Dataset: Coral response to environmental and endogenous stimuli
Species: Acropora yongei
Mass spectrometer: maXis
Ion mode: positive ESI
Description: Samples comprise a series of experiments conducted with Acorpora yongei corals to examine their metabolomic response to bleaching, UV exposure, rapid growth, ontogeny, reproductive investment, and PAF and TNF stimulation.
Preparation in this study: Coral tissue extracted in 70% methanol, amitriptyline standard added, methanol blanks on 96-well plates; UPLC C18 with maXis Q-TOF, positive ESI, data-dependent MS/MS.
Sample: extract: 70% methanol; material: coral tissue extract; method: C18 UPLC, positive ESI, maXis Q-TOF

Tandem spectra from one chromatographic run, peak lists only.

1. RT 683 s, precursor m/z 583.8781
mz,intensity
107.9649,14
226.9517,100
242.9272,19
243.9442,18
307.9432,12
311.9339,35
362.9274,21
378.9397,14
381.0544,14
383.0966,14
467.2904,13
472.8983,14
547.8322,14
582.3585,13

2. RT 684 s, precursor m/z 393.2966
mz,intensity
107.9655,48
128.1387,100
139.9797,73
149.0231,72
150.1313,76
151.1279,61
181.0783,33
226.9497,64
243.0339,51
265.0648,52
303.2330,84
357.2101,82
391.1906,67
391.2497,42

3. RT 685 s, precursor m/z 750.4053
mz,intensity
158.9632,10
200.9834,8
226.9530,19
244.9863,9
294.9445,9
328.3446,9
408.9471,8
420.8770,8
608.9059,11
709.3847,100
710.3870,59
711.3768,52
712.3790,11
713.3718,10

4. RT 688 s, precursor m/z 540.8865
mz,intensity
123.0359,19
134.9985,41
158.9660,25
200.9501,100
226.9543,43
253.1386,19
260.0113,15
265.9656,17
320.2050,14
342.9965,14
345.0858,19
429.2044,16
469.3567,17
475.3601,17

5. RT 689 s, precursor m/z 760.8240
mz,intensity
158.9667,37
184.0715,38
200.9545,30
216.9223,63
218.9265,23
226.9508,100
285.9293,30
294.9407,23
336.9270,23
352.8942,55
362.9234,25
420.8852,19
421.8991,17
489.8807,17

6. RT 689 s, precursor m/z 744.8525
mz,intensity
158.9663,27
200.9507,100
200.9803,22
226.9538,51
265.9735,18
268.9366,18
294.9349,27
336.9238,85
394.8792,21
404.9124,62
430.9179,25
472.9025,18
673.5974,20
709.3856,31

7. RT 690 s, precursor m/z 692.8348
mz,intensity
149.0894,16
158.9702,15
160.9713,23
216.9272,30
226.9507,100
336.9260,27
352.8965,43
404.9183,20
409.3048,17
420.8815,16
472.4497,20
477.8723,18
489.8888,19
547.8506,18

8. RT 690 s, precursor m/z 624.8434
mz,intensity
158.9652,25
200.9518,18
216.9234,41
217.1021,15
217.9445,13
218.9200,16
226.9517,100
333.1905,15
350.7137,14
353.9262,15
421.0724,12
434.9262,16
463.1952,13
556.2532,13

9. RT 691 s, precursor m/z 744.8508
mz,intensity
158.9669,30
200.9521,100
226.9520,31
227.9545,20
265.9653,32
267.9725,22
270.9756,23
306.9313,23
336.9257,75
345.9151,21
404.9160,45
405.9178,31
540.9183,21
709.3824,28

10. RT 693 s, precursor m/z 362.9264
mz,intensity
123.0812,37
148.1098,22
158.9663,100
160.9643,22
179.1512,33
197.1372,25
214.0639,32
226.9539,22
230.0593,64
232.0577,35
242.0482,22
281.1263,22
360.2643,24
360.9521,30

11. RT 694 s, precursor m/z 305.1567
mz,intensity
144.0903,20
167.0734,10
212.2350,17
262.2445,5
303.2095,15
305.1574,100

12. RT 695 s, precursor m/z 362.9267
mz,intensity
95.0860,42
104.9673,55
109.0973,42
123.0800,40
150.1310,43
151.1300,39
158.9657,100
161.0128,33
179.1389,47
180.1552,59
230.0629,80
232.1291,37
240.0535,59
313.2527,35

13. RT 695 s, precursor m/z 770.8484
mz,intensity
158.9595,18
184.0728,35
216.9229,16
226.9500,100
233.9123,10
294.9379,32
362.9248,69
430.9111,24
431.9093,21
432.9522,11
491.9384,10
498.8911,14
765.1613,10
768.5955,13

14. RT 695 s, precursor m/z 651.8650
mz,intensity
107.9653,21
158.9642,25
175.9517,17
200.9480,15
206.8941,15
226.9520,100
242.9154,15
243.9327,22
294.9406,19
325.1276,15
362.9254,24
395.9194,17
429.2746,17
556.7969,15

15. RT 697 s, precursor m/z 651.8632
mz,intensity
133.0849,17
158.9619,20
200.9535,24
226.9517,100
242.9293,15
243.9415,50
294.9296,15
307.9003,17
311.9248,17
336.9281,26
337.9762,18
379.9157,16
528.9356,16
587.4484,18

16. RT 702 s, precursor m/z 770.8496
mz,intensity
117.0173,13
158.9627,40
184.0722,40
225.1763,11
226.9523,100
226.9813,20
227.9557,13
260.9445,12
294.9427,30
353.9280,13
362.9264,81
363.9218,16
430.9144,49
473.3609,12

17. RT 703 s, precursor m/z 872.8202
mz,intensity
107.9722,17
190.0546,15
200.9503,13
226.9511,100
243.9407,17
259.0960,13
294.9431,13
362.9402,20
396.8610,13
430.9132,27
472.9150,23
566.8955,26
600.8635,19
838.8311,14

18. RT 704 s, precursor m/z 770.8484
mz,intensity
184.0744,29
217.9428,9
226.9503,100
227.9551,13
242.9265,10
294.9429,40
342.2697,7
362.9285,44
363.9365,8
374.9586,7
404.9062,9
430.9186,23
498.8859,8
566.8895,10

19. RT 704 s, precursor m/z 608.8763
mz,intensity
120.9836,8
129.9843,10
132.9828,11
173.0714,8
200.9539,100
205.0790,11
226.9537,17
242.9700,8
260.1352,10
264.9366,11
270.9862,8
294.9469,15
336.9328,12
337.9243,11

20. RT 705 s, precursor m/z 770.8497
mz,intensity
135.0052,7
150.1316,7
158.9641,21
184.0745,30
200.9557,8
226.9527,100
294.9395,14
295.0452,7
295.8661,7
362.9276,38
430.9149,25
493.3409,7
498.8925,12
768.6047,7

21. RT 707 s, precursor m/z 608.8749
mz,intensity
200.9513,100
201.9597,15
249.1516,14
265.9616,12
268.9397,21
315.9169,13
336.9256,96
338.9534,14
362.9408,13
404.9136,42
406.9792,12
430.9285,13
472.8995,16
606.3320,12

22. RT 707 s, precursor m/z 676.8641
mz,intensity
200.9505,50
226.9523,58
242.9148,18
265.9589,14
268.9492,15
306.2470,14
327.1754,15
336.9253,69
338.3015,14
364.9720,15
404.9148,100
472.8960,75
473.8806,14
540.8775,26

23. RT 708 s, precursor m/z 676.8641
mz,intensity
200.9536,100
226.9461,31
242.9384,11
266.9667,11
268.9364,13
311.9127,11
336.9278,93
338.9231,11
395.9002,12
404.9098,14
430.9221,11
606.4374,10
606.8982,13
643.9376,11

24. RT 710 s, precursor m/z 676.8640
mz,intensity
200.9529,21
336.9264,100
337.9252,10
338.9806,12
362.9250,18
383.0305,11
394.3140,11
399.2296,9
404.9178,43
404.9681,9
456.8397,11
472.8984,21
540.8801,14
674.5121,12

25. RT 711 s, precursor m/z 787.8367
mz,intensity
122.0945,28
123.0981,22
158.9614,30
184.0739,24
226.9508,100
243.9415,36
310.9328,24
336.9362,25
362.9281,43
430.9151,56
447.9111,49
488.8806,26
514.8834,24
732.4828,23

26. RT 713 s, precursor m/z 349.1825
mz,intensity
129.9903,11
184.9037,15
211.9459,5
218.0562,12
295.8996,5
330.2004,9
331.2717,12
347.1599,14
349.1843,100

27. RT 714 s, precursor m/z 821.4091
mz,intensity
152.1375,21
158.9644,18
161.1092,33
202.9872,15
216.9222,17
226.9529,35
294.9435,16
362.9230,18
365.7231,17
481.8921,17
598.8215,18
685.4348,100
685.5612,19
686.4443,28

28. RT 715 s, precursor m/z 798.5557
mz,intensity
92.0562,7
136.1115,100
137.1160,13
138.1234,8
158.9647,15
184.0756,13
200.9485,8
226.9513,16
337.9263,9
352.9088,8
430.9123,9
478.1989,8
724.8184,8
796.5317,8

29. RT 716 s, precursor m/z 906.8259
mz,intensity
107.9637,12
175.9550,13
226.9560,49
228.9634,12
235.1295,15
243.9641,17
247.1252,13
294.9393,21
353.0481,15
362.9275,48
363.9299,14
389.1710,12
430.9150,100
498.9014,25

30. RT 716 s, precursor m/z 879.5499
mz,intensity
200.9543,17
215.0909,11
217.1049,100
218.1093,26
226.9498,26
263.0572,11
336.9272,30
362.9340,17
404.9199,14
430.9120,13
472.8874,15
472.9149,21
540.8917,21
608.8760,17
